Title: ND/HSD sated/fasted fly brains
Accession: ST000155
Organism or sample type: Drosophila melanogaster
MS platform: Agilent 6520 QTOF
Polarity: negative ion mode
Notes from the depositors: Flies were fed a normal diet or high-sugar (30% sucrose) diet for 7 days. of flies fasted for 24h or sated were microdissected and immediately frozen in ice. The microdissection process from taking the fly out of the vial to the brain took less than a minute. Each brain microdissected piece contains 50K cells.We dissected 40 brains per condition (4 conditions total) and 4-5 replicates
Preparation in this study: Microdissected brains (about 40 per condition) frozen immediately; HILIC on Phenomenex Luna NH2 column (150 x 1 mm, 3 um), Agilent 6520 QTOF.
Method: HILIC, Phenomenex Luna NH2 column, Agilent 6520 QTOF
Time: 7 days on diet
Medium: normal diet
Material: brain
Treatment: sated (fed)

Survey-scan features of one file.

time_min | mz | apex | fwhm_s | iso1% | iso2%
16.73 | 222.886 | 9.0e2 | 12 | - | -
16.75 | 248.971 | 1.4e3 | 65 | - | -
16.75 | 194.936 | 9.4e2 | 18 | - | -
16.76 | 308.837 | 1.1e3 | 10 | - | -
16.76 | 234.925 | 1.1e3 | 8 | - | -
16.76 | 201.065 | 1.1e3 | 17 | - | -
16.78 | 196.914 | 8.6e2 | 38 | - | -
16.80 | 1002.918 | 1.7e3 | 4 | - | -
16.80 | 956.974 | 1.4e3 | 8 | - | -
16.80 | 1030.010 | 1.3e3 | 4 | - | -
16.80 | 691.974 | 1.2e3 | 18 | - | -
16.80 | 212.903 | 9.6e2 | 8 | - | -
16.80 | 967.996 | 9.1e2 | 15 | - | -
16.83 | 313.078 | 8.4e2 | 11 | - | -
16.85 | 293.081 | 2.2e3 | 12 | - | -
16.85 | 270.869 | 1.5e3 | 9 | - | -
16.86 | 275.123 | 2.7e3 | 10 | - | -
16.86 | 254.878 | 8.0e2 | 24 | - | -
16.88 | 96.971 | 8.2e2 | 15 | - | -
16.91 | 255.038 | 1.2e3 | 12 | - | -
16.91 | 137.937 | 8.3e2 | 6 | - | -
16.91 | 214.910 | 8.0e2 | 11 | - | -
16.93 | 230.857 | 1.2e3 | 10 | - | -
16.93 | 176.044 | 8.5e2 | 8 | - | -
16.95 | 150.941 | 1.1e3 | 19 | - | -
16.95 | 270.930 | 1.0e3 | 20 | - | -
16.95 | 235.181 | 7.4e2 | 39 | - | -
16.96 | 249.022 | 9.0e2 | 28 | - | -
16.96 | 121.027 | 8.7e2 | 10 | - | -
17.00 | 308.832 | 8.8e2 | 10 | - | -
17.06 | 445.052 | 2.1e3 | 11 | - | -
17.06 | 145.061 | 1.2e3 | 9 | - | -
17.08 | 350.015 | 1.7e3 | 13 | - | -
17.08 | 296.086 | 1.5e3 | 10 | - | -
17.08 | 176.046 | 8.7e2 | 29 | - | -
17.10 | 288.121 | 1.8e3 | 11 | - | -
17.10 | 256.093 | 1.1e3 | 11 | - | -
17.10 | 334.042 | 7.2e2 | 8 | - | -
17.11 | 270.877 | 1.6e3 | 6 | - | -
17.20 | 230.911 | 9.7e2 | 21 | - | -
